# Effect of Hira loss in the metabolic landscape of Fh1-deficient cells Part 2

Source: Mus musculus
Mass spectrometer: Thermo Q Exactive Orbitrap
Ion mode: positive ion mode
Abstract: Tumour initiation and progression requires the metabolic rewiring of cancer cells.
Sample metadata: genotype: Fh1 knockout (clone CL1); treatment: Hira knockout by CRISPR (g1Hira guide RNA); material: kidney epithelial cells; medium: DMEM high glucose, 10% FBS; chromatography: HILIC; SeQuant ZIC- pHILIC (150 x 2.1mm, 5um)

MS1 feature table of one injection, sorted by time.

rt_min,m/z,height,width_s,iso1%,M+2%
1.55,323.171,1.1e6,4,-,-
1.55,446.260,1.1e6,5,-,-
1.55,340.196,1.0e6,4,-,-
1.55,372.186,8.8e5,4,-,-
1.55,133.086,8.0e5,10,-,-
1.55,297.154,7.9e5,4,-,-
1.55,416.212,7.2e5,4,-,-
1.55,315.264,5.9e5,4,-,-
1.55,460.239,5.5e5,4,-,-
1.55,313.176,4.5e5,9,-,-
1.55,177.112,4.1e5,5,-,-
1.55,218.139,3.6e5,6,-,-
1.55,89.060,3.5e5,16,-,-
1.57,229.155,1.2e6,5,-,-
1.57,260.185,1.0e6,5,-,-
1.57,116.053,9.4e5,5,-,-
1.57,203.139,9.1e5,6,-,-
1.57,228.123,8.1e5,10,-,-
1.57,233.149,7.4e5,5,-,-
1.57,217.155,7.3e5,5,-,-
1.57,219.080,6.7e5,4,-,-
1.57,203.048,5.8e5,5,-,-
1.57,260.160,5.7e5,5,-,-
1.57,204.123,5.1e5,6,-,-
1.57,226.128,4.6e5,5,-,-
1.57,601.335,4.2e5,5,-,-
1.57,422.184,3.6e5,5,-,-
1.57,188.128,3.3e5,10,-,-
1.57,186.112,3.2e5,10,-,-
1.57,163.058,2.6e5,6,-,-
1.59,246.170,8.2e5,7,-,-
1.59,500.322,5.8e5,30,-,-
1.59,182.048,4.9e5,6,-,-
1.59,370.355,3.5e5,18,-,-
1.59,109.059,3.4e5,7,-,-
1.59,192.069,2.9e5,7,-,-
1.59,420.244,2.2e5,11,-,-
1.59,142.123,1.7e5,20,-,-
1.61,189.123,1.2e6,9,-,-
1.61,311.179,8.6e5,25,-,-
1.61,219.134,6.1e5,9,-,-
1.61,184.091,4.2e5,7,-,-
1.61,154.086,2.8e5,18,-,-
1.61,413.266,1.9e5,31,-,-
1.61,244.118,1.7e5,14,-,-
1.61,146.096,1.6e5,12,-,-
1.63,160.043,1.5e6,9,-,-
1.63,168.123,9.1e5,14,-,-
1.63,158.096,5.7e5,16,-,-
1.63,274.274,5.1e5,19,-,-
1.63,160.097,3.3e5,16,-,-
1.63,212.105,3.3e5,9,-,-
1.63,156.102,2.0e5,15,-,-
1.63,232.061,1.8e5,7,-,-
1.63,272.107,1.7e5,15,-,-
1.63,238.165,1.5e5,12,-,-
1.65,271.074,7.2e5,10,-,-
1.65,142.086,3.3e5,16,-,-
1.65,196.097,3.0e5,14,-,-
1.65,282.279,2.9e5,23,-,-
1.65,313.142,2.8e5,11,-,-
1.65,138.091,2.1e5,16,-,-
1.65,175.096,1.9e5,14,-,-
1.65,150.038,1.9e5,7,-,-
1.65,495.351,1.8e5,18,-,-
1.65,127.087,1.7e5,20,-,-
1.65,298.274,1.7e5,9,-,-
1.65,105.000,1.4e5,6,-,-
1.67,176.038,1.2e6,12,-,-
1.67,184.097,7.8e5,11,-,-
1.67,461.210,6.0e5,9,-,-
1.67,390.223,4.5e5,9,-,-
1.67,156.081,2.8e5,16,-,-
1.67,144.081,2.5e5,12,-,-
1.67,90.055,2.4e5,5,-,-
1.67,246.133,2.2e5,12,-,-
1.67,200.092,2.0e5,18,-,-
1.67,101.071,2.0e5,21,-,-
1.69,100.021,1.4e6,10,-,-
1.69,369.351,1.2e6,19,-,-
1.69,130.086,1.1e6,36,-,-
1.69,172.097,7.4e5,16,-,-
1.69,453.187,6.8e5,14,-,-
1.69,215.139,4.6e5,15,-,-
1.69,246.243,3.7e5,25,-,-
1.69,125.107,2.2e5,19,-,-
1.69,193.095,1.9e5,19,-,-
1.69,224.128,1.8e5,24,-,-
1.71,273.091,5.5e5,20,-,-
1.71,212.105,5.0e5,16,-,-
1.71,509.184,5.0e5,18,-,-
1.71,221.116,4.5e5,10,-,-
1.71,258.073,3.0e5,10,-,-
1.71,212.066,2.3e5,9,-,-
1.71,246.145,1.9e5,10,-,-
1.71,172.110,1.4e5,11,-,-
1.74,355.063,1.2e6,11,20,-
1.74,180.081,3.3e5,16,-,-
1.74,95.060,3.2e5,31,-,-
1.74,120.065,2.8e5,31,-,-
1.74,212.127,2.7e5,16,-,-
1.74,212.109,2.2e5,19,-,-
1.74,124.076,1.8e5,15,-,-
1.74,116.107,1.8e5,23,-,-
1.74,232.112,1.4e5,13,-,-
1.76,212.087,8.2e5,24,-,-
1.76,195.088,5.2e5,28,-,-
1.76,299.127,3.9e5,10,-,-
1.76,146.081,3.8e5,14,-,-
1.76,157.170,3.7e5,38,-,-
1.76,161.092,3.1e5,11,-,-
1.76,218.046,2.7e5,9,-,-
1.76,346.031,2.2e5,52,-,-
1.76,157.097,2.0e5,33,-,-
1.76,200.172,1.4e5,34,-,-
1.76,171.105,1.4e5,14,-,-
1.78,102.128,1.4e6,16,7,-
1.78,194.117,1.1e6,26,-,-
1.78,130.050,7.7e5,11,-,-
1.78,100.076,5.1e5,29,-,-
1.78,186.124,2.9e5,21,-,-
1.78,162.076,2.6e5,11,-,-
1.78,401.195,2.5e5,15,-,-
1.78,165.076,2.5e5,9,-,-
1.78,128.071,2.3e5,20,-,-
1.78,112.087,2.1e5,14,-,-
1.78,182.102,1.9e5,9,-,-
1.78,176.092,1.5e5,19,-,-
1.78,235.075,1.4e5,10,-,-
1.80,86.060,7.1e5,28,-,-
1.80,254.159,5.5e5,9,-,-
1.80,170.092,2.9e5,10,-,-
1.80,121.040,2.8e5,9,-,-
1.80,382.200,2.5e5,19,-,-
1.80,193.108,2.2e5,8,-,-
1.82,141.113,8.8e5,25,-,-
1.82,213.094,4.5e5,29,-,-
1.82,139.050,4.4e5,9,-,-
1.82,74.096,3.5e5,46,-,-
1.82,90.091,3.2e5,31,-,-
1.82,196.080,3.1e5,26,-,-
1.82,216.066,3.0e5,26,-,-
1.82,332.999,2.8e5,127,-,-
1.82,129.139,2.8e5,21,-,-
1.82,163.053,2.5e5,18,-,-
1.82,167.093,2.3e5,6,-,-
1.82,308.091,2.3e5,21,-,-
1.82,203.223,2.2e5,25,-,-
1.84,326.378,1.2e6,28,-,-
1.84,494.347,4.3e5,30,-,-
1.84,147.076,2.0e5,11,-,-
1.84,132.065,1.9e5,15,-,-
1.84,139.018,1.4e5,20,-,-
1.86,315.158,9.3e5,20,13,-
1.86,423.183,8.5e5,20,21,-
1.86,144.982,4.7e5,35,-,-
1.86,110.060,2.8e5,28,-,-
1.86,146.980,2.2e5,28,-,-
1.86,212.011,2.1e5,25,-,-
1.86,168.069,1.5e5,18,-,-
1.88,445.165,1.1e6,28,18,-
1.88,330.008,7.8e5,414,-,-
1.88,250.051,6.5e5,36,-,-
1.88,98.984,6.2e5,16,-,-
1.88,218.138,5.0e5,13,-,-
1.88,141.066,3.7e5,21,-,-
1.88,171.076,3.2e5,20,-,-
1.88,656.252,3.1e5,20,-,-
1.88,344.034,2.3e5,48,-,-
1.88,88.112,2.0e5,31,-,-
1.90,327.381,3.0e5,26,-,-
1.92,262.165,3.1e5,18,-,-
1.92,173.128,2.7e5,16,-,-
1.92,100.112,2.2e5,53,-,-
1.92,208.133,1.7e5,31,-,-
1.94,332.331,2.5e5,26,-,-
1.99,253.154,4.5e5,48,-,-
1.99,275.103,1.6e5,28,-,-
1.99,540.330,1.5e5,10,-,-
2.01,134.027,6.6e5,19,-,-
2.07,219.097,3.5e5,21,-,-
2.09,128.953,2.1e5,31,-,-
2.09,304.300,1.9e5,25,-,-
2.11,327.000,1.4e5,28,-,-
2.13,212.105,2.5e5,6,-,-
2.18,98.984,4.8e5,6,-,-
2.36,347.170,2.7e5,67,-,-
2.39,276.196,4.7e5,47,21,-
2.43,482.405,1.4e5,32,-,-
2.45,394.352,1.7e5,37,-,-
2.49,404.236,2.7e5,78,-,-
2.49,264.124,1.5e5,30,-,-
2.51,401.248,2.7e5,26,-,-
2.51,288.150,2.5e5,42,-,-
2.53,383.217,6.2e5,31,22,-
2.53,332.185,2.9e5,88,22,-
2.55,403.232,1.3e6,86,-,-
2.55,136.076,8.6e5,127,-,-
2.55,365.207,3.4e5,30,-,-
2.55,125.084,2.6e5,5,-,-
2.55,361.222,1.6e5,38,-,-
2.57,432.280,1.0e6,23,19,-
2.57,520.333,6.4e5,23,25,-
2.57,136.022,5.0e5,58,-,-
2.57,257.149,4.6e5,93,17,22
2.57,431.198,3.2e5,37,32,-
2.57,608.385,2.5e5,25,25,-
2.57,438.379,1.7e5,48,-,-
2.57,388.197,1.4e5,10,-,-
2.57,229.141,1.4e5,6,-,-
2.60,151.096,1.2e6,10,5,-
2.60,400.244,1.1e6,66,-,-
2.60,502.293,1.0e6,8,31,-
2.60,313.176,8.8e5,16,-,-
2.60,524.372,6.0e5,11,-,-
2.60,480.308,5.7e5,6,-,-
2.60,302.305,4.4e5,9,-,-
2.60,288.253,4.3e5,50,-,-
2.60,404.187,4.2e5,97,24,-
2.60,526.293,4.1e5,6,29,-
2.60,564.359,4.0e5,24,26,-
2.60,482.324,3.3e5,6,23,-
2.60,151.032,3.0e5,8,-,-
2.60,371.327,2.5e5,9,-,-
2.60,354.285,2.3e5,30,-,-
2.60,464.314,1.8e5,8,-,-
2.60,305.159,1.4e5,45,-,-
2.62,522.355,1.4e6,8,28,-
2.62,144.982,1.4e6,11,-,-
2.62,494.324,1.3e6,5,27,-
2.62,388.254,9.0e5,21,18,-
2.62,438.298,7.5e5,6,-,-
2.62,256.165,6.7e5,8,-,-
2.62,440.314,6.5e5,5,-,-
2.62,146.980,5.4e5,14,-,-
2.62,299.305,4.8e5,6,-,-
2.62,466.329,4.1e5,8,-,-
2.62,193.134,4.1e5,9,-,-
2.62,300.202,3.1e5,19,-,-
2.62,452.277,3.0e5,4,-,-
2.62,454.293,2.6e5,5,-,-
2.62,240.170,2.5e5,10,-,-
2.62,500.277,2.3e5,5,-,-
2.62,74.060,2.2e5,29,-,-
2.62,480.345,1.9e5,6,-,-
2.62,544.339,1.5e5,9,-,-
2.62,526.431,1.4e5,54,-,-
2.62,508.377,1.4e5,5,-,-
2.64,190.090,1.3e6,5,-,-
2.64,476.306,9.4e5,25,29,-
2.64,217.155,9.3e5,4,-,-
2.64,482.360,9.1e5,6,24,-
2.64,214.253,8.6e5,8,-,-
2.64,226.180,8.1e5,5,-,-
2.64,306.181,8.1e5,4,-,-
2.64,344.228,6.8e5,19,-,-
2.64,468.308,5.3e5,4,-,-
2.64,247.166,4.8e5,4,-,-
2.64,295.165,4.7e5,4,-,-
2.64,262.143,4.6e5,6,-,-
2.64,231.170,4.5e5,6,-,-
2.64,284.295,3.8e5,6,-,-
2.64,225.123,3.3e5,5,-,-
2.64,96.044,3.3e5,5,-,-
2.64,165.113,2.7e5,6,-,-
2.64,399.213,2.5e5,5,-,-
2.64,268.154,2.4e5,9,-,-
2.64,157.097,2.3e5,34,-,-
2.64,86.096,2.2e5,19,-,-
2.64,210.112,2.1e5,9,-,-
2.64,152.107,2.0e5,8,-,-
2.64,283.165,1.8e5,11,-,-
2.64,316.284,1.7e5,5,-,-
2.64,155.107,1.5e5,19,-,-
2.64,112.076,1.5e5,8,-,-
2.66,219.134,1.3e6,5,-,-
2.66,193.108,1.2e6,4,-,-
2.66,161.092,1.0e6,5,-,-
2.66,147.076,1.0e6,6,-,-
2.66,260.160,9.8e5,7,-,-
2.66,380.256,6.2e5,4,-,-
2.66,127.087,5.6e5,5,-,-
2.66,184.091,5.6e5,4,-,-
2.66,101.071,5.2e5,6,-,-
2.66,342.373,4.9e5,6,-,-
2.66,261.121,4.9e5,13,-,-
2.66,150.038,4.8e5,6,-,-
2.66,167.087,4.2e5,4,-,-
2.66,286.176,4.0e5,4,-,-
2.66,124.052,3.8e5,5,-,-
2.66,105.001,3.8e5,5,-,-
2.66,109.059,3.6e5,4,-,-
2.66,124.100,3.3e5,9,-,-
2.66,357.115,3.3e5,4,-,-
2.66,260.128,3.2e5,7,-,-
2.66,272.186,3.1e5,9,-,-
2.66,187.108,3.1e5,15,-,-
2.66,232.061,3.0e5,4,-,-
2.66,120.065,2.9e5,6,-,-
2.66,102.055,2.9e5,8,-,-
2.66,330.202,2.7e5,4,-,-
2.66,274.274,2.7e5,5,-,-
2.66,82.053,2.7e5,103,-,-
2.66,294.145,2.6e5,4,-,-
2.66,183.102,2.6e5,6,-,-
2.66,172.097,2.6e5,6,-,-
2.66,147.025,2.5e5,5,-,-
2.66,198.113,2.3e5,6,-,-
2.66,164.082,2.2e5,9,-,-
2.66,97.040,2.2e5,43,-,-
2.66,188.092,2.2e5,4,-,-
2.66,194.139,2.2e5,8,-,-
2.66,125.071,2.1e5,6,-,-
2.66,180.102,2.0e5,11,-,-
2.66,142.123,2.0e5,10,-,-
2.66,192.069,2.0e5,4,-,-
2.66,154.086,2.0e5,15,-,-
2.66,186.222,2.0e5,6,-,-
2.66,269.160,2.0e5,7,-,-
2.66,245.150,1.7e5,4,-,-
2.66,200.128,1.7e5,11,-,-
2.66,264.144,1.6e5,9,-,-
2.68,139.050,1.4e6,4,-,-
2.68,121.040,1.3e6,5,-,-
2.68,218.046,1.1e6,6,-,-
2.68,299.127,1.0e6,6,-,-
2.68,168.066,9.2e5,6,-,-
2.68,150.055,7.3e5,6,-,-
2.68,215.139,6.0e5,13,-,-
2.68,250.093,4.2e5,5,-,-
2.68,226.128,4.1e5,5,-,-
2.68,313.143,3.6e5,6,-,-
2.68,428.373,2.4e5,6,-,-
2.68,244.118,1.6e5,10,-,-
2.68,140.071,1.4e5,8,-,-
2.70,124.076,8.8e5,6,-,-
2.70,106.086,3.3e5,4,-,-
2.70,90.091,3.3e5,37,-,-
2.70,116.071,3.0e5,10,-,-
2.70,402.357,2.6e5,15,-,-
2.70,142.086,2.5e5,43,-,-
2.70,213.122,1.7e5,20,-,-
2.72,171.078,1.0e6,5,-,-
2.72,98.984,4.6e5,9,-,-
2.72,112.087,3.3e5,11,-,-
2.72,244.154,3.3e5,8,-,-
2.72,135.063,2.1e5,5,-,-
2.74,203.102,3.1e5,9,-,-
2.74,342.202,2.9e5,24,-,-
2.74,266.138,2.7e5,8,-,-
2.74,128.071,1.8e5,54,-,-
2.76,309.326,3.2e5,26,31,-
2.76,143.081,1.5e5,20,-,-
2.76,186.076,1.4e5,11,-,-
2.78,88.076,7.1e5,77,-,-
2.78,114.066,7.0e5,79,-,-
2.78,126.066,1.5e5,6,-,-
2.81,114.091,9.7e5,14,-,-
2.81,137.046,2.7e5,8,-,-
2.81,306.307,2.6e5,18,-,-
2.83,98.984,5.4e5,6,-,-
2.85,146.165,8.3e5,25,8,-
2.85,163.054,3.6e5,55,-,-
2.85,157.170,2.8e5,57,-,-
2.85,160.097,2.4e5,25,-,-
2.87,88.076,7.2e5,14,-,-
2.87,315.158,3.8e5,14,-,-
2.87,212.084,3.4e5,20,-,-
2.87,95.060,2.8e5,57,-,-
2.87,245.113,1.8e5,8,-,-
2.87,283.103,1.7e5,11,-,-
2.87,339.621,1.6e5,11,-,-
2.87,382.200,1.4e5,14,-,-
2.89,98.984,5.2e5,6,-,-
2.89,151.061,2.3e5,8,-,-
2.89,377.145,2.3e5,14,-,-
2.91,208.118,7.5e5,18,-,-
2.95,79.021,1.0e6,160,-,-
2.95,111.067,3.5e5,44,-,-
2.95,100.112,2.6e5,63,-,-
2.95,220.031,2.4e5,9,-,-
2.97,220.155,3.1e5,11,-,-
2.97,220.094,2.6e5,9,-,-
2.99,221.115,8.2e5,13,-,-
2.99,191.049,2.8e5,13,-,-
2.99,483.192,2.3e5,9,-,-
2.99,264.082,2.2e5,14,-,-
2.99,307.186,1.8e5,9,-,-
3.01,184.097,1.3e6,13,9,-
3.01,258.074,5.9e5,13,-,-
3.01,260.149,1.9e5,11,-,-
3.01,175.054,1.6e5,14,-,-
3.01,98.023,1.4e5,10,-,-
3.04,323.181,5.6e5,14,-,-
3.04,90.055,4.3e5,13,-,-
3.04,390.223,3.4e5,13,-,-
3.04,175.108,2.4e5,15,-,-
3.04,246.114,2.3e5,8,-,-
3.04,480.232,2.3e5,13,-,-
3.04,405.200,2.0e5,40,-,-
